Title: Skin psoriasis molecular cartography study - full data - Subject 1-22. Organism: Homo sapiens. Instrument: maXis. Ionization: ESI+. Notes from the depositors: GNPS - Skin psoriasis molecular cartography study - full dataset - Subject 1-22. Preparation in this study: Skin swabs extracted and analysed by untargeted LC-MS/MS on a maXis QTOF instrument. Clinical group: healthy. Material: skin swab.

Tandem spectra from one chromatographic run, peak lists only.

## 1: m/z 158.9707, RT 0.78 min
91.0525:228 113.9636:228 114.9704:190 125.0032:999 136.9517:190 141.0894:110 158.9712:207

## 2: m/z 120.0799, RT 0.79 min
102.0227:42 120.0812:999

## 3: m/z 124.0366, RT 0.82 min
111.4902:82 124.0392:999

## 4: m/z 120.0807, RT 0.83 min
103.0589:88 120.0814:999

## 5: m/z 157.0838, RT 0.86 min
106.9927:123 121.1016:131 157.0814:999

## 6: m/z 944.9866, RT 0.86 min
269.1015:252 316.1343:130 325.2797:42 461.9312:221 482.3660:72 501.7795:88 635.6724:107 644.0134:114 723.9519:240 944.9798:999

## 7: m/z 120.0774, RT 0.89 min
93.0680:64 103.0558:68 118.0624:93 120.0806:999

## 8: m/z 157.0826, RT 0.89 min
99.0783:267 157.0830:999

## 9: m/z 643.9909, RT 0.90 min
205.0808:999 262.9081:553 309.0224:691 347.1056:799 431.0395:630 463.1492:507 468.9198:323 526.8230:400 555.9807:430

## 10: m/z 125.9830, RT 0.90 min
84.9566:538 98.0622:640 99.0026:832 109.0657:999

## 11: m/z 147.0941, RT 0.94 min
101.0591:99 104.0466:61 105.0329:109 118.0693:150 118.9439:31 147.0919:999

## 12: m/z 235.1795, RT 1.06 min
117.9981:168 212.9639:149 213.9245:133 217.1032:219 229.9911:108 235.1776:999

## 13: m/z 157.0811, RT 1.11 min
106.9910:407 110.7860:133 125.0024:999 140.2609:96

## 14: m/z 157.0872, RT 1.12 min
111.0840:842 116.9736:828 125.0008:999 139.0678:697 146.9627:657

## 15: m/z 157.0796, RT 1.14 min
106.9903:126 140.1120:138 157.0816:999

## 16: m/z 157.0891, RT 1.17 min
130.5088:999

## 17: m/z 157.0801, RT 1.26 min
97.0986:999 111.0424:755 125.0048:627

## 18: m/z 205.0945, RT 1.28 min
114.9717:65 146.0576:156 159.1001:57 160.0915:63 186.9536:67 188.0709:999 189.0744:60 205.0952:223

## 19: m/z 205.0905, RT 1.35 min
95.0808:144 114.0559:129 146.0599:52 165.1159:102 170.0657:220 186.9640:157 187.1339:150 188.0717:999

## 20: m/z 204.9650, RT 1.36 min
97.0634:149 123.1152:157 144.0766:133 145.9335:136 158.0058:125 159.9861:180 163.1155:50 170.0556:65 186.0118:115 188.0708:999

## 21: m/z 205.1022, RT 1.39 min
118.0638:63 142.9692:107 145.0665:54 146.0566:47 186.1379:58 187.0013:126 188.0721:999 189.0694:43 205.0983:87

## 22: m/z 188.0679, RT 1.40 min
119.9820:242 142.1259:158 143.0713:204 143.9948:277 159.0065:215 163.9696:311 164.9284:142 164.9832:81 165.2010:42 182.1326:234 188.0697:999

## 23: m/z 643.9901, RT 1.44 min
219.1885:354 232.9262:999 305.2400:915 394.9139:666 433.8667:624 587.2372:708 624.6458:728

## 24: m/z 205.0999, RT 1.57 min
132.0782:130 136.1229:143 146.0614:159 159.0070:121 169.0491:130 181.9480:89 182.0441:45 188.0714:999

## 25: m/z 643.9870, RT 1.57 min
273.9824:637 407.0591:571 477.2881:384 494.9419:999 521.9368:428 566.2225:231 567.2759:472

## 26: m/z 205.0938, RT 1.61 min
146.0574:216 159.0908:112 171.0620:67 185.9562:139 188.0700:999 189.0742:411 205.0930:197

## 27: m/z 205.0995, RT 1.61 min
96.0884:75 140.9974:84 146.0637:87 159.0889:129 160.0718:64 170.0560:40 182.9813:70 187.1302:52 188.0714:999 189.0743:350 191.1506:65 205.0958:185

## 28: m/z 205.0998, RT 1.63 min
144.0865:61 146.0598:84 147.0665:95 159.0939:129 170.0606:122 171.0989:97 181.9458:120 188.0707:999 205.0972:394

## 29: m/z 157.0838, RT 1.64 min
97.0605:122 99.0403:171 106.9932:167 157.0858:999

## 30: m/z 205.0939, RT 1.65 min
144.0858:96 146.0622:192 159.0901:130 177.0206:138 188.0703:999 189.0721:217 205.0971:210

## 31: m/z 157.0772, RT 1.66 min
125.0055:999 151.1129:362

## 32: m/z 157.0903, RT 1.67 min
106.9901:707 116.9698:780 129.9818:975 146.9669:999 147.9906:390

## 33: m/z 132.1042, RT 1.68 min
86.0950:288 87.1000:176 92.9472:232 132.1007:999

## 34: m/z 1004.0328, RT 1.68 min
83.0202:157 182.0863:105 303.0804:107 318.9599:77 440.2264:114 471.9950:121 594.7383:86 618.8806:121 622.0436:114 635.7897:91 665.8798:48 724.9955:48 726.8128:100 774.9451:64 782.6407:50 821.9844:82 943.9923:999 945.0075:100

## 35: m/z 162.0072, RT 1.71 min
99.0430:174 102.9689:236 115.0200:70 115.0968:232 115.9594:159 120.0465:182 129.0422:298 131.0478:426 131.9762:240 132.9774:395 133.0573:298 138.9875:190 139.9803:197 140.9973:318 143.9979:627 145.0620:267 146.0786:147 162.0103:999

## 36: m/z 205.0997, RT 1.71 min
146.0514:87 159.0915:186 187.1321:51 188.0693:999 189.0747:64 205.0968:343

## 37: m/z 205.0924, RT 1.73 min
118.0656:51 146.0555:87 159.0883:41 170.0596:60 188.0716:999 189.0763:144

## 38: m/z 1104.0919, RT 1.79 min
180.0545:101 181.0801:83 183.0989:999 184.1001:109 187.0591:93 201.0502:79 246.0213:85 466.9553:123 594.2781:72 620.8550:99 624.1517:72 846.4072:79 874.0674:66 922.0046:127 923.0366:83 943.9642:89 944.0137:133 1007.7645:79

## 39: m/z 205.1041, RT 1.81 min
146.0622:223 147.0672:55 158.0044:62 159.0861:77 176.0187:85 182.9777:47 187.0881:65 187.9524:55 188.0712:999 189.0721:135

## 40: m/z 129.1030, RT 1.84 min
111.0850:165 129.1048:999

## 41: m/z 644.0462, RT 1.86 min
136.0547:387 137.0206:999 243.0358:581 265.0588:581 320.8000:313 340.9250:656 400.0701:477 447.0890:522 491.9245:775 522.8544:626 527.1901:268 596.8306:387 607.2571:835 631.8344:358

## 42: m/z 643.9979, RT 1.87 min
191.9179:895 278.9265:626 297.1951:731 324.0930:268 360.1851:999 364.9196:492 402.9282:477 403.8495:179 415.1751:924 420.8564:492 432.6544:567 465.8954:433 481.3749:805 499.9222:358 546.9835:224 584.8098:626 601.3256:268

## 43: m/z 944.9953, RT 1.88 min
253.0808:209 319.0190:192 343.8777:252 356.8701:121 489.9081:494 497.9462:192 544.8842:99 602.8156:137 622.0345:214 632.3308:88 704.7507:198 714.8458:137 742.7321:192 790.0312:198 890.9496:263 907.9969:126 941.9759:170 944.9937:999

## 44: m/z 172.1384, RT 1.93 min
126.0919:449 137.0892:101 150.0111:999 154.1257:382 168.9560:302

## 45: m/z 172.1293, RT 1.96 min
150.0164:314 154.1217:147 155.1137:106 172.1327:999

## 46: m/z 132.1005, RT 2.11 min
86.0947:458 87.0445:43 113.9609:170 132.1016:999

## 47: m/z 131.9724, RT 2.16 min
86.0945:910 97.9871:749 113.9640:696 119.0335:999

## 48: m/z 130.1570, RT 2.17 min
113.0240:144 126.9684:149 130.1590:999

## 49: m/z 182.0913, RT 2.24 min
108.9985:150 119.0842:185 158.9796:225 159.9695:788 163.0729:78 165.0871:578 177.9816:442 182.0909:999

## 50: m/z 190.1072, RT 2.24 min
144.1021:514 145.1047:101 168.9674:89 172.0955:403 173.0789:69 190.1051:999

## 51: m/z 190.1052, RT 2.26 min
111.0421:169 130.0240:47 144.1014:999 168.9484:97 170.9619:103 172.0951:133 186.0363:58 190.1040:100

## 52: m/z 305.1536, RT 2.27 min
91.0555:126 137.0597:143 182.0750:101 200.1585:25 213.0955:92 243.1068:94 248.0113:143 249.0583:107 252.0180:162 268.1011:88 271.0937:103 289.1312:82 289.2761:76 305.1513:999

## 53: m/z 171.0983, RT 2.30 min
126.0660:291 128.1038:158 171.0978:999

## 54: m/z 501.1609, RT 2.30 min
123.0453:280 162.0320:244 204.0619:111 243.0432:275 427.1061:89 476.9270:49 495.2902:80 501.1661:999

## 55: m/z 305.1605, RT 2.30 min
137.0607:673 158.9720:146 161.1302:176 169.0616:196 230.0328:171 260.0433:155 261.2253:67 281.8741:167 285.0265:79 285.0819:268 289.2284:209 305.1582:999

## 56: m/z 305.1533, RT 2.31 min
95.0821:669 97.0976:394 138.0247:495 138.0654:999 210.9362:321 225.0354:458 235.0643:348 240.0208:568 241.1324:321 253.0690:385 276.8358:339 287.1476:431 301.0850:303

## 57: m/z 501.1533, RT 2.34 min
181.0828:152 183.0963:102 285.1094:169 313.1633:55 351.0503:130 369.1401:62 382.9252:93 407.0214:59 449.9467:121 478.9094:97 501.1572:999

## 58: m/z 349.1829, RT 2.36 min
138.0298:147 153.0517:221 154.0618:151 185.0821:815 186.0902:265 187.0868:269 193.0527:291 209.1163:85 217.0323:273 265.0716:125 331.2072:199 347.1443:133 349.1779:999

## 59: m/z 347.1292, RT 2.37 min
100.0726:126 167.1047:108 170.0532:90 178.1159:149 185.0777:999 186.0849:171 187.0045:72 305.1556:99 313.1369:68 327.0908:70 328.2003:68 329.2086:126

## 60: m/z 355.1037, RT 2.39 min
125.1344:98 163.0392:999 164.0391:155 207.1176:76 237.1052:79 337.2206:116 353.1539:95 353.2194:72
